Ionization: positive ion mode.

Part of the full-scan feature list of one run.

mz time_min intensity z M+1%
573.510 17.39 2.1e1 - -
526.530 17.40 4.8e1 - -
551.526 17.40 4.6e1 - -
686.214 17.40 3.1e1 - -
698.655 17.40 3.1e1 - -
717.715 17.40 2.3e1 - -
703.693 17.40 1.7e1 - -
812.813 17.40 1.3e1 - -
315.175 17.40 1.3e1 - -
698.211 17.41 4.3e1 - -
684.198 17.41 3.8e1 - -
471.319 17.41 1.7e1 - -
591.563 17.42 5.2e1 - -
633.605 17.42 5.2e1 - -
455.314 17.42 4.6e1 - -
611.645 17.42 2.5e1 - -
509.479 17.42 2.2e1 - -
507.461 17.42 2.0e1 - -
689.147 17.42 1.9e1 - -
727.687 17.42 1.0e1 - -
623.433 17.43 5.3e1 - -
563.528 17.43 4.2e1 - -
569.578 17.43 3.4e1 - -
572.500 17.43 2.8e1 - -
657.627 17.43 1.9e1 - -
103.960 17.43 1.7e1 - -
686.656 17.44 3.7e1 - -
685.199 17.44 3.1e1 - -
746.746 17.44 2.5e1 - -
496.487 17.44 2.5e1 - -
634.863 17.44 2.1e1 - -
518.472 17.44 2.0e1 - -
938.751 17.44 1.4e1 - -
615.548 17.45 4.4e1 - -
229.141 17.45 4.1e1 - -
730.710 17.45 3.6e1 - -
645.603 17.45 3.6e1 - -
586.527 17.45 3.2e1 - -
705.699 17.45 3.0e1 - -
702.868 17.45 2.3e1 - -
544.487 17.45 2.1e1 - -
666.816 17.45 1.8e1 - -
623.453 17.45 4.7e1 - -
567.561 17.45 4.2e1 - -
823.556 17.45 3.7e1 - -
521.473 17.45 2.3e1 - -
719.712 17.45 2.0e1 - -
673.893 17.45 2.0e1 - -
429.315 17.45 1.4e1 - -
548.512 17.46 5.3e1 - -
637.652 17.46 3.2e1 - -
629.582 17.46 2.8e1 - -
556.575 17.46 2.6e1 - -
613.532 17.46 2.5e1 - -
555.573 17.46 2.0e1 - -
541.561 17.46 2.0e1 - -
112.092 17.46 1.4e1 - -
658.626 17.47 5.1e1 - -
574.527 17.47 4.8e1 - -
565.542 17.47 3.5e1 - -
802.800 17.47 3.0e1 - -
756.752 17.47 1.4e1 - -
748.785 17.47 1.4e1 - -
621.612 17.48 4.8e1 - -
600.553 17.48 3.5e1 - -
587.518 17.48 3.0e1 - -
559.499 17.48 2.5e1 - -
492.450 17.48 2.2e1 - -
575.407 17.48 2.1e1 - -
619.590 17.49 4.7e1 - -
678.692 17.49 4.4e1 - -
399.313 17.49 3.5e1 - -
455.311 17.49 2.9e1 - -
506.470 17.49 2.8e1 - -
570.600 17.49 2.8e1 - -
537.906 17.49 2.6e1 - -
558.495 17.49 2.2e1 - -
573.522 17.49 2.2e1 - -
197.978 17.49 2.0e1 - -
568.585 17.50 5.0e1 - -
581.573 17.50 4.4e1 - -
659.621 17.50 4.1e1 - -
534.498 17.50 4.0e1 - -
670.625 17.50 3.5e1 1 59
520.482 17.50 3.2e1 - -
727.684 17.50 1.4e1 - -
628.570 17.50 4.2e1 - -
510.499 17.50 3.8e1 - -
637.641 17.50 3.8e1 - -
533.472 17.50 2.7e1 - -
693.690 17.50 2.5e1 - -
257.137 17.50 1.8e1 - -
495.461 17.50 1.4e1 - -
304.300 17.50 1.1e1 - -
182.191 17.51 3.4e1 - -
535.492 17.51 2.2e1 - -
504.453 17.51 1.6e1 - -
702.680 17.52 4.8e1 - -
413.269 17.52 4.5e1 - -
734.752 17.52 3.9e1 - -
716.696 17.52 2.9e1 - -
498.499 17.52 2.5e1 - -
732.728 17.52 2.5e1 - -
598.618 17.52 2.4e1 - -
672.633 17.53 4.9e1 - -
551.537 17.53 4.1e1 - -
583.598 17.53 3.6e1 - -
508.484 17.53 3.3e1 - -
691.682 17.53 3.2e1 - -
627.552 17.53 3.1e1 - -
637.835 17.53 1.5e1 - -
704.691 17.54 4.5e1 - -
651.662 17.54 4.4e1 - -
569.586 17.54 3.4e1 - -
619.597 17.54 3.3e1 - -
720.718 17.54 2.8e1 - -
553.556 17.54 2.8e1 - -
681.610 17.54 2.0e1 - -
514.521 17.54 1.6e1 - -
422.341 17.54 1.6e1 - -
540.542 17.55 5.2e1 - -
362.925 17.55 5.1e1 - -
609.615 17.55 5.0e1 - -
560.512 17.55 4.8e1 - -
588.555 17.55 4.3e1 - -
677.652 17.55 4.0e1 - -
524.521 17.55 3.8e1 - -
631.589 17.55 3.7e1 - -
603.556 17.55 3.7e1 - -
718.718 17.55 3.1e1 - -
643.598 17.55 3.0e1 - -
715.699 17.55 2.4e1 - -
519.468 17.55 1.9e1 - -
518.466 17.55 1.8e1 - -
760.785 17.55 1.6e1 - -
511.506 17.55 1.4e1 - -
355.290 17.55 1.3e1 - -
682.632 17.56 3.4e1 - -
563.529 17.56 3.4e1 - -
611.632 17.56 3.0e1 - -
535.486 17.56 2.3e1 - -
726.682 17.56 2.0e1 - -
484.483 17.56 1.9e1 - -
533.480 17.56 1.8e1 - -
607.596 17.56 5.2e1 - -
633.612 17.56 3.7e1 - -
703.662 17.56 3.5e1 - -
684.634 17.56 3.4e1 - -
520.492 17.56 2.6e1 - -
678.676 17.57 5.2e1 - -
579.567 17.57 4.3e1 - -
574.535 17.57 4.2e1 - -
540.551 17.57 3.8e1 - -
534.491 17.57 3.6e1 - -
601.542 17.57 3.5e1 - -
197.973 17.57 2.2e1 - -
124.086 17.57 1.8e1 - -
508.933 17.57 1.8e1 - -
501.859 17.57 1.6e1 - -
692.708 17.58 4.4e1 - -
680.701 17.58 4.1e1 - -
633.603 17.58 3.7e1 - -
549.511 17.58 3.4e1 - -
597.614 17.58 3.3e1 - -
186.150 17.58 2.4e1 - -
659.636 17.58 2.2e1 - -
647.630 17.59 3.7e1 - -
774.797 17.59 1.6e1 - -
536.512 17.60 4.2e1 - -
623.631 17.60 3.8e1 - -
326.879 17.60 2.5e1 - -
569.848 17.60 2.0e1 - -
102.093 17.60 1.6e1 - -
733.739 17.60 1.5e1 - -
722.909 17.60 1.4e1 - -
682.614 17.61 2.9e1 - -
508.490 17.61 2.5e1 - -
736.764 17.61 1.4e1 - -
102.129 17.61 4.6e1 - -
338.349 17.61 2.1e1 - -
427.297 17.61 2.1e1 - -
1077.719 17.61 1.3e1 - -
413.262 17.62 3.7e1 - -
1038.668 17.62 2.3e1 - -
587.525 17.62 1.8e1 - -
691.490 17.62 1.7e1 - -
818.770 17.62 1.7e1 - -
705.820 17.62 1.7e1 - -
766.720 17.62 1.6e1 - -
909.782 17.63 3.7e1 - -
294.936 17.63 2.4e1 - -
834.744 17.63 2.0e1 - -
903.731 17.63 1.6e1 - -
1106.694 17.63 1.4e1 - -
871.793 17.63 1.4e1 - -
870.774 17.64 4.3e1 - -
599.515 17.64 2.8e1 - -
447.898 17.64 1.9e1 - -
1174.691 17.64 1.4e1 - -
588.544 17.65 4.3e1 - -
771.857 17.65 2.2e1 - -
543.471 17.65 1.6e1 - -
945.831 17.66 4.6e1 - -
1278.706 17.66 3.3e1 - -
561.508 17.66 2.9e1 - -
227.956 17.66 2.0e1 - -
555.571 17.66 1.9e1 - -
507.464 17.66 1.4e1 - -
568.578 17.66 5.3e1 - -
1222.740 17.66 3.4e1 - -
1314.730 17.66 3.2e1 - -
570.585 17.66 3.2e1 - -
700.668 17.66 2.9e1 - -
1317.708 17.66 2.1e1 - -
487.374 17.66 1.5e1 - -
870.780 17.67 5.2e1 - -
977.780 17.67 3.3e1 - -
326.872 17.67 2.6e1 - -
642.595 17.67 2.5e1 - -
572.517 17.67 2.4e1 - -
585.508 17.67 2.1e1 - -
701.657 17.67 1.7e1 - -
569.461 17.67 1.3e1 - -
661.628 17.68 3.5e1 - -
1149.804 17.68 2.9e1 - -
1414.671 17.68 2.8e1 - -
841.808 17.68 2.6e1 - -
907.815 17.68 2.2e1 - -
922.806 17.68 2.2e1 - -
1347.678 17.68 1.7e1 - -
644.603 17.69 5.2e1 1 58
616.574 17.69 5.2e1 - -
666.814 17.69 4.9e1 - -
1081.794 17.69 4.6e1 - -
1006.751 17.69 4.5e1 - -
1013.829 17.69 4.2e1 - -
589.542 17.69 3.2e1 - -
631.601 17.69 2.7e1 - -
734.796 17.70 5.3e1 - -
568.569 17.70 4.7e1 - -
1074.727 17.70 4.5e1 - -
1142.734 17.70 4.1e1 - -
647.613 17.70 3.9e1 - -
1045.766 17.70 2.8e1 - -
975.792 17.70 2.6e1 - -
730.722 17.70 2.6e1 - -
549.504 17.70 2.4e1 - -
703.875 17.70 2.4e1 - -
907.828 17.70 2.3e1 - -
338.340 17.70 1.9e1 - -
786.819 17.70 1.9e1 - -
726.671 17.70 1.9e1 - -
748.783 17.70 1.3e1 - -
808.817 17.70 1.2e1 - -
658.627 17.71 4.9e1 - -
1246.753 17.71 4.7e1 - -
635.618 17.71 4.6e1 - -
686.654 17.71 4.4e1 - -
1217.781 17.71 3.7e1 - -
642.585 17.71 3.7e1 - -
584.597 17.71 3.2e1 - -
1210.717 17.71 2.8e1 - -
215.122 17.71 2.8e1 - -
1586.667 17.71 2.1e1 - -
611.512 17.71 2.1e1 - -
509.473 17.71 1.8e1 - -
506.471 17.71 1.4e1 - -
938.772 17.72 5.3e1 - -
567.572 17.72 4.4e1 - -
615.550 17.72 3.5e1 - -
612.540 17.72 2.8e1 - -
431.915 17.72 2.4e1 - -
756.737 17.72 2.4e1 - -
1346.677 17.72 2.3e1 - -
717.683 17.72 2.0e1 - -
623.622 17.72 5.0e1 - -
706.697 17.72 4.2e1 - -
1022.640 17.72 3.8e1 - -
716.707 17.72 3.2e1 - -
625.648 17.72 2.8e1 - -
577.538 17.73 4.3e1 - -
553.545 17.73 3.3e1 - -
556.574 17.73 2.8e1 - -
242.925 17.73 2.0e1 - -
514.874 17.73 1.5e1 - -
638.656 17.74 5.3e1 - -
658.614 17.74 5.2e1 - -
1221.738 17.74 5.2e1 - -
548.513 17.74 4.8e1 1 57
642.599 17.74 3.2e1 - -
530.833 17.74 3.2e1 - -
547.506 17.74 2.1e1 - -
1181.739 17.74 2.0e1 - -
607.585 17.75 5.1e1 - -
605.575 17.75 4.7e1 - -
649.640 17.75 4.5e1 - -
609.590 17.75 4.4e1 - -
628.577 17.75 4.1e1 - -
700.674 17.75 3.4e1 - -
614.569 17.75 3.4e1 - -
510.496 17.75 3.0e1 - -
326.877 17.75 2.9e1 - -
627.550 17.75 2.7e1 - -
197.976 17.75 2.3e1 - -
909.782 17.75 2.3e1 - -
786.788 17.75 2.2e1 - -
657.609 17.75 2.0e1 - -
484.482 17.75 1.4e1 - -
602.562 17.76 5.2e1 - -
619.593 17.76 4.7e1 - -
600.537 17.76 3.7e1 - -
1222.763 17.76 3.5e1 - -
555.561 17.76 2.9e1 - -
572.505 17.76 2.9e1 - -
684.642 17.76 2.6e1 - -
496.486 17.76 2.2e1 - -
766.734 17.76 1.8e1 - -
1317.729 17.76 1.3e1 - -
526.524 17.77 3.4e1 - -
700.658 17.77 3.4e1 - -
583.593 17.77 3.0e1 - -
693.709 17.77 2.2e1 - -
787.830 17.77 1.7e1 - -
562.521 17.77 4.8e1 - -
716.696 17.77 4.7e1 - -
574.525 17.77 4.5e1 - -
688.672 17.77 4.3e1 - -
589.543 17.77 4.0e1 - -
565.545 17.77 3.7e1 - -
512.512 17.77 2.5e1 - -
528.544 17.77 2.2e1 - -
542.558 17.77 2.1e1 - -
722.914 17.77 2.0e1 - -
507.465 17.77 1.9e1 - -
591.549 17.78 5.0e1 - -
540.540 17.78 4.6e1 - -
666.680 17.78 4.3e1 - -
601.543 17.78 3.5e1 - -
560.511 17.78 3.2e1 - -
535.487 17.78 2.9e1 - -
689.665 17.78 2.3e1 - -
780.888 17.78 1.6e1 - -
637.646 17.80 3.3e1 - -
313.906 17.82 4.7e1 - -
190.982 17.82 4.6e1 - -
249.887 17.83 5.3e1 - -
137.966 17.83 5.0e1 - -
215.894 17.83 2.5e1 - -
458.737 17.84 4.7e1 - -
163.994 17.84 2.1e1 - -
121.961 17.84 1.3e1 - -
342.819 17.85 3.5e1 - -
339.820 17.85 1.9e1 - -
368.832 17.85 1.4e1 - -
124.959 17.86 3.0e1 - -
108.962 17.86 1.8e1 - -
735.498 17.86 1.4e1 - -
458.729 17.87 4.6e1 - -
558.662 17.87 1.5e1 - -
429.738 17.88 3.6e1 - -
446.711 17.88 2.4e1 - -
212.884 17.88 3.6e1 - -
525.692 17.88 3.5e1 - -
413.736 17.88 3.2e1 - -
139.926 17.88 1.1e1 - -
131.933 17.89 5.0e1 - -
314.815 17.89 3.1e1 - -
374.794 17.89 2.1e1 - -
360.810 17.89 2.0e1 - -
133.931 17.89 1.6e1 - -
355.842 17.89 1.5e1 - -
526.684 17.89 1.5e1 - -
530.649 17.89 1.5e1 - -
694.572 17.89 1.2e1 - -
370.832 17.90 4.3e1 - -
126.965 17.90 3.8e1 - -
172.962 17.90 3.7e1 - -
434.711 17.91 3.1e1 - -
153.984 17.91 3.0e1 - -
115.966 17.92 4.5e1 - -
304.888 17.92 2.7e1 - -
187.962 17.92 1.8e1 - -
195.995 17.92 1.0e1 - -
117.938 17.93 3.2e1 - -
420.784 17.93 3.2e1 - -
153.002 17.93 2.1e1 - -
291.861 17.93 1.5e1 - -
112.514 17.93 1.0e1 - -
145.931 17.94 4.7e1 - -
110.519 17.94 3.1e1 - -
262.862 17.94 3.0e1 - -
139.992 17.94 2.6e1 - -
151.950 17.94 1.4e1 - -
263.865 17.94 2.2e1 - -
137.965 17.94 1.5e1 - -
131.972 17.95 2.6e1 - -
336.862 17.95 1.4e1 - -
201.007 17.95 1.1e1 - -
229.867 17.95 1.0e1 - -
163.994 17.96 1.9e1 - -
